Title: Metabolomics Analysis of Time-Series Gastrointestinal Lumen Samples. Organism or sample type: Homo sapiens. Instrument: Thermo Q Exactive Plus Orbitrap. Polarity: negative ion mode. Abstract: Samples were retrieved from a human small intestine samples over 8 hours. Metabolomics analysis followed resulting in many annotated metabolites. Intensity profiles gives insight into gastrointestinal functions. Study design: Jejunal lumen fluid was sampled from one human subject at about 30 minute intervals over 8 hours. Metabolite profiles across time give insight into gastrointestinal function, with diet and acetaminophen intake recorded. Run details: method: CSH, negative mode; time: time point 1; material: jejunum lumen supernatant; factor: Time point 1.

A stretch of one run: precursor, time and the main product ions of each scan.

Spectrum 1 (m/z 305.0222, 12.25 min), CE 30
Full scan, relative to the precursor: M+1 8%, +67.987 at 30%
MZ	94.924	141.015	141.052	203.207
relative abundance	10	999	34	14

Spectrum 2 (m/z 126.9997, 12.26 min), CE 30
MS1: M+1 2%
MZ	77.272	109.031
relative abundance	803	999

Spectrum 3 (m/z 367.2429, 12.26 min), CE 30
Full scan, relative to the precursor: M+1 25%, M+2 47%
MZ	124.029	140.983	201.020	202.986
relative abundance	578	562	999	928

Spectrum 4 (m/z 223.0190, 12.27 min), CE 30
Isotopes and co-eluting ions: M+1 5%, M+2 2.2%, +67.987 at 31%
MZ	141.015	201.200	220.149
relative abundance	999	14	13

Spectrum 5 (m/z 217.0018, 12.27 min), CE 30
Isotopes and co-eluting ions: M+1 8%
MZ	116.938	132.980	135.043	140.914	146.151	156.942	174.991	196.993	199.079	217.002
relative abundance	87	75	34	16	18	68	999	22	16	707

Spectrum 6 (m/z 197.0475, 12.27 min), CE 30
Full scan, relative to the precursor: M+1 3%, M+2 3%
MZ	96.959	115.038	115.075	120.859	139.005	154.946
relative abundance	114	331	999	75	497	141

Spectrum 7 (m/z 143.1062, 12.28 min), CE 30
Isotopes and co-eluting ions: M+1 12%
MZ	71.100	79.041	143.107
relative abundance	67	62	999

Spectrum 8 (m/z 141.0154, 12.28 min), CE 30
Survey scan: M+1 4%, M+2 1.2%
MZ	77.989	102.429
relative abundance	921	999

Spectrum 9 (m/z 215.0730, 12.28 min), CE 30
MZ	77.077	92.049	93.052	139.041	142.995	143.999	147.100	149.115	152.178	154.946	159.010	171.103	172.956	196.991	215.073
relative abundance	6	10	13	8	9	12	50	132	7	221	10	8	36	12	999

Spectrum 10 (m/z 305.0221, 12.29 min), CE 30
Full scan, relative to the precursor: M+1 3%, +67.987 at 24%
MZ	98.455	141.015	141.052	232.409
relative abundance	10	999	20	12

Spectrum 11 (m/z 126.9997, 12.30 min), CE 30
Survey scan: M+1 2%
MZ	72.350	86.338	88.618	101.690
relative abundance	737	731	999	872

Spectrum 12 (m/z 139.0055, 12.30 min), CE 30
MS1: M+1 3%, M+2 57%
MZ	79.873	80.843	96.959	99.299	103.477	132.743	139.005
relative abundance	14	15	999	13	13	15	322

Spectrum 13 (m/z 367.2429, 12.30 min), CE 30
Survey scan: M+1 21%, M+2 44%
MZ	81.679	134.812	165.506	185.434	198.182	217.003
relative abundance	181	188	194	183	999	217

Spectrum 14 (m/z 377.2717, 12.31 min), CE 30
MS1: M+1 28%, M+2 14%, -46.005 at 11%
MZ	89.217	201.022	348.416
relative abundance	581	999	557

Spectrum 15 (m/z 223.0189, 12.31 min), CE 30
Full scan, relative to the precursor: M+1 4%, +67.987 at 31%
MZ	99.005	141.015	141.051
relative abundance	45	999	17

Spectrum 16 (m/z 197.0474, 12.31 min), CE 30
MZ	94.979	115.039	115.075	139.005
relative abundance	120	432	999	818

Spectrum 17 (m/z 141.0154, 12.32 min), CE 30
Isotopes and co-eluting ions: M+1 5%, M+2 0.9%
MZ	74.072	74.077	79.997	80.914	84.035	86.968	88.028	91.981	91.989	95.112	97.077	98.955	101.938	102.073	102.097	111.107	118.090	135.024
relative abundance	987	950	781	999	723	781	876	799	818	794	908	919	975	833	807	933	826	978

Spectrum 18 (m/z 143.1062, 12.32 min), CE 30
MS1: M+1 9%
MZ	70.638	72.182	78.435	111.836	143.106
relative abundance	48	54	44	52	999

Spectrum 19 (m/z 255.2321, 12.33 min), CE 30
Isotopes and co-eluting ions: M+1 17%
MZ	173.117	255.232
relative abundance	12	999

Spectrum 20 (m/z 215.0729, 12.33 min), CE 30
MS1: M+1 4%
MZ	92.049	93.052	138.038	142.995	143.998	147.100	149.115	154.946	167.827	172.956	177.210	196.992	215.073
relative abundance	13	14	14	8	15	67	131	169	6	26	7	9	999

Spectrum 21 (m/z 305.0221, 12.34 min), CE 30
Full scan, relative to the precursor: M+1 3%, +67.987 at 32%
MZ	94.924	141.015	141.050	203.201
relative abundance	11	999	16	10

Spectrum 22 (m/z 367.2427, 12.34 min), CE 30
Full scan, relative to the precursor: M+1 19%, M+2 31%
MZ	78.022	162.203	181.226	288.999
relative abundance	739	999	842	866

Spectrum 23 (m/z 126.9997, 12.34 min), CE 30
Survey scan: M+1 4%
MZ	90.529
relative abundance	999

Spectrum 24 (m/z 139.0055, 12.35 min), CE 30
MZ	94.897	96.959	115.507	139.005
relative abundance	21	999	24	311

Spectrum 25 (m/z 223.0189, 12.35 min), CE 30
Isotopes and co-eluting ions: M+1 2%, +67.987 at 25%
MZ	99.005	140.981	141.015	198.188
relative abundance	13	11	999	41

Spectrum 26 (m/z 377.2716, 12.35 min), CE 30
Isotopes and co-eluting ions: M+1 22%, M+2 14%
MZ	79.902	85.790	93.021	159.757	192.328	201.369
relative abundance	677	749	762	712	820	999

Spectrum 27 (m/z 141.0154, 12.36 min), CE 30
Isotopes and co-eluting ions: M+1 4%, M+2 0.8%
MZ	72.690	83.341
relative abundance	999	942

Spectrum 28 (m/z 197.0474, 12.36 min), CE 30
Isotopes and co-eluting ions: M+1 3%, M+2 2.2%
MZ	101.858	115.039	115.075	139.006	163.960
relative abundance	99	387	999	538	100

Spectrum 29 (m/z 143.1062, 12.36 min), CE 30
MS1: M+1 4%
MZ	95.931	98.955	143.106
relative abundance	57	47	999

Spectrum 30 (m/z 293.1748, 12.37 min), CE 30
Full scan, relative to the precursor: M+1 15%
MZ	71.012	86.029	136.088	170.099	192.114	193.159	199.125	220.146	221.153	236.104	249.184	293.176
relative abundance	45	23	75	23	175	591	21	381	999	933	232	378

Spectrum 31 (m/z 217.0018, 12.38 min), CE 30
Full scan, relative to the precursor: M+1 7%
MZ	116.938	116.970	135.043	156.943	159.102	174.991	203.212	217.002
relative abundance	180	23	44	92	32	999	25	862

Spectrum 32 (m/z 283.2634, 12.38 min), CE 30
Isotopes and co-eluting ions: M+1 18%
MZ	118.968	283.263
relative abundance	17	999

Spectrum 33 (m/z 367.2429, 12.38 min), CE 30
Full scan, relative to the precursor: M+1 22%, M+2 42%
MZ	107.251	138.692	203.215	275.556	314.418
relative abundance	735	823	999	791	800

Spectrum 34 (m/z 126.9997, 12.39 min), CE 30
MZ	107.481	123.911
relative abundance	747	999

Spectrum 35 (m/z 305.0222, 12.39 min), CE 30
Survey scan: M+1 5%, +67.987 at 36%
MZ	72.991	99.005	141.015	141.051
relative abundance	12	12	999	12

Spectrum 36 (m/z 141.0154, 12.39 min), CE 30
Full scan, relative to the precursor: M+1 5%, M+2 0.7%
MZ	70.111	87.511	91.358
relative abundance	999	853	811

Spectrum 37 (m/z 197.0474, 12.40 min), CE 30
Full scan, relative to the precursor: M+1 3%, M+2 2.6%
MZ	94.979	115.039	115.075	139.005
relative abundance	108	616	999	819

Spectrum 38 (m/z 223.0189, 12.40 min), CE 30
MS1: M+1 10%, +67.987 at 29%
MZ	141.015	201.603
relative abundance	999	14

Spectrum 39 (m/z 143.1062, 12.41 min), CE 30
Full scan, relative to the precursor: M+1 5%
MZ	85.233	91.032	143.106
relative abundance	41	50	999

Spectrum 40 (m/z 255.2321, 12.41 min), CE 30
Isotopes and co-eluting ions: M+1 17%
MZ	173.117	255.232
relative abundance	7	999

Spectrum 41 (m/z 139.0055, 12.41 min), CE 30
MZ	96.959	106.878	139.006
relative abundance	999	13	287

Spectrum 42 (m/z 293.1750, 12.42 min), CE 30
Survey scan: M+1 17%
MZ	71.012	92.927	94.924	136.088	192.114	193.159	220.146	221.128	221.153	236.104	249.185	293.177
relative abundance	42	28	35	27	94	535	390	24	999	973	245	366

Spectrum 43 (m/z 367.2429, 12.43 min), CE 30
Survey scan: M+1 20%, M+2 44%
MZ	78.872	202.987	203.833	262.231	266.760
relative abundance	529	999	767	540	580

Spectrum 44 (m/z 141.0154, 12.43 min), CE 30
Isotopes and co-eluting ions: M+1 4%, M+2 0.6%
MZ	90.492	95.565	104.597	107.195
relative abundance	856	999	849	995

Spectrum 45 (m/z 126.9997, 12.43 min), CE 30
MZ	94.516	121.764
relative abundance	999	963

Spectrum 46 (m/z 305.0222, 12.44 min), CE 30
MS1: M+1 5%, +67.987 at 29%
MZ	72.992	141.015	141.051
relative abundance	14	999	16

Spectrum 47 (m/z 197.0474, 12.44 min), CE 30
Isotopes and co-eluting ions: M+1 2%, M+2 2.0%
MZ	96.959	115.038	115.075	139.006	154.945	169.176	182.003
relative abundance	90	449	999	546	152	94	136

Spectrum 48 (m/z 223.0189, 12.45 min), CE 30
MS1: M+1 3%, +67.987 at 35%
MZ	99.005	112.853	141.015	141.051
relative abundance	12	10	999	16

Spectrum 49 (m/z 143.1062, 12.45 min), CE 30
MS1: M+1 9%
MZ	82.503	143.106
relative abundance	38	999

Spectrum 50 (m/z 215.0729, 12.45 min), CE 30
MZ	87.050	94.924	138.037	143.999	147.100	149.115	154.946	158.006	159.010	172.956	196.992	203.215	215.073
relative abundance	7	8	8	9	55	107	176	9	12	28	13	9	999

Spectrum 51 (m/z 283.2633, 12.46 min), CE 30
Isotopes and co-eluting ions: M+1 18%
MZ	118.968	283.263
relative abundance	21	999

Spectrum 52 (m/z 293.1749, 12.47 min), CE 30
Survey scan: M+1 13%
MZ	71.012	92.926	94.924	136.088	148.020	192.115	193.158	220.146	221.153	236.104	236.131	249.186	293.176
relative abundance	47	39	37	36	23	105	596	314	994	999	39	240	407

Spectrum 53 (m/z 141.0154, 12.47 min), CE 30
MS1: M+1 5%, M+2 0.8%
MZ	74.050	84.963	98.972	129.431
relative abundance	797	983	871	999

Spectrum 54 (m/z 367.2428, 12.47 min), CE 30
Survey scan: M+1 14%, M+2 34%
MZ	98.587	113.422	201.377	285.654
relative abundance	649	784	999	651

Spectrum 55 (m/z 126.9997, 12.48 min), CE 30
MZ	82.957	95.366	95.596	97.259	112.332	116.677
relative abundance	942	919	971	915	999	997

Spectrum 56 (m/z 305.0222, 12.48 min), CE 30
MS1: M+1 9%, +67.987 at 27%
MZ	99.005	141.015	141.052	201.783	204.918
relative abundance	16	999	12	18	11

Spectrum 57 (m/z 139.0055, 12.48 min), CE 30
MZ	96.959	106.346	110.249	139.005
relative abundance	999	17	17	318

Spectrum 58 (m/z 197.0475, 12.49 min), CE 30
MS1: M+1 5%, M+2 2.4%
MZ	80.035	94.980	109.098	115.039	115.075	139.005	154.946
relative abundance	92	139	100	445	756	999	115

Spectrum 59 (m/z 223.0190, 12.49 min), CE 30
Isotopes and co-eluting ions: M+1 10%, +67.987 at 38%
MZ	99.005	141.015	141.042	141.054
relative abundance	19	999	12	12

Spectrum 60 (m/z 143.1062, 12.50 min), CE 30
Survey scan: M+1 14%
MZ	84.212	101.845	114.197	143.106
relative abundance	49	52	57	999

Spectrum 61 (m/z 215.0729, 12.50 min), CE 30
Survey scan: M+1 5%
MZ	92.049	93.052	138.038	143.999	147.100	149.115	154.946	156.893	159.009	172.956	215.073
relative abundance	7	16	10	17	67	117	180	9	16	32	999

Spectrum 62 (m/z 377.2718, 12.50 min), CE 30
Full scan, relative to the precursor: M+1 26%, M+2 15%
MZ	113.398	113.606	168.183	199.476	231.252	307.204
relative abundance	370	339	376	999	330	360

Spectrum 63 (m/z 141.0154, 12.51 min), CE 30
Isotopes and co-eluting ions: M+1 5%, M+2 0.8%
MZ	84.909	87.856	103.000	104.285	115.660	138.524
relative abundance	728	709	657	685	792	999

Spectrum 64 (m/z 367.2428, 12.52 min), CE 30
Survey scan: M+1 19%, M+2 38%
MZ	71.300	201.367	217.001	250.271	259.677
relative abundance	827	999	888	846	728

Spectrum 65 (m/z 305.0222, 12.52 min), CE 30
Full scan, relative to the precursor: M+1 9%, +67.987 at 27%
MZ	72.991	141.015	141.042
relative abundance	12	999	11

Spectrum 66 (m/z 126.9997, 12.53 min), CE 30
MZ	78.536	80.732	82.391	84.865	121.420
relative abundance	726	981	938	999	902

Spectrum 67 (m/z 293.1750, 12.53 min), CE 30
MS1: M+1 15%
MZ	71.012	82.993	92.927	94.924	96.959	114.042	136.088	145.104	160.210	192.115	193.158	203.219	220.146	221.154	236.105	249.185	293.176
relative abundance	76	21	35	45	23	19	51	25	26	111	527	29	386	999	949	228	398

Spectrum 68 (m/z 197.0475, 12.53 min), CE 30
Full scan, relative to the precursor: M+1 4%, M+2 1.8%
MZ	96.959	115.039	115.075	139.005	182.004
relative abundance	125	459	999	539	116

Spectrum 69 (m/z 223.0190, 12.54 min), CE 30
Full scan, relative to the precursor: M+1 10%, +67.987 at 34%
MZ	99.004	141.015	201.614
relative abundance	31	999	15

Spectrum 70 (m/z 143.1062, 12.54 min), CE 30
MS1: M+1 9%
MZ	113.122	137.284	143.106
relative abundance	38	37	999

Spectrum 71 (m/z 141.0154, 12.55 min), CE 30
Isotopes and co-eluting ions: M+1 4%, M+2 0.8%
MZ	71.913	78.085	106.424	107.303
relative abundance	999	947	859	939

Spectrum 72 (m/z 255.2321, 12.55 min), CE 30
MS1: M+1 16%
MZ	173.117	255.232
relative abundance	14	999

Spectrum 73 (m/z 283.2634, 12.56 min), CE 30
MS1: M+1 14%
MZ	118.968	283.263
relative abundance	23	999

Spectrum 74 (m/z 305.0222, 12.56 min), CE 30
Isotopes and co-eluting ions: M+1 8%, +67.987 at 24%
MZ	122.892	141.015	141.052	154.914	245.099	277.084	285.965
relative abundance	11	999	16	10	11	12	10
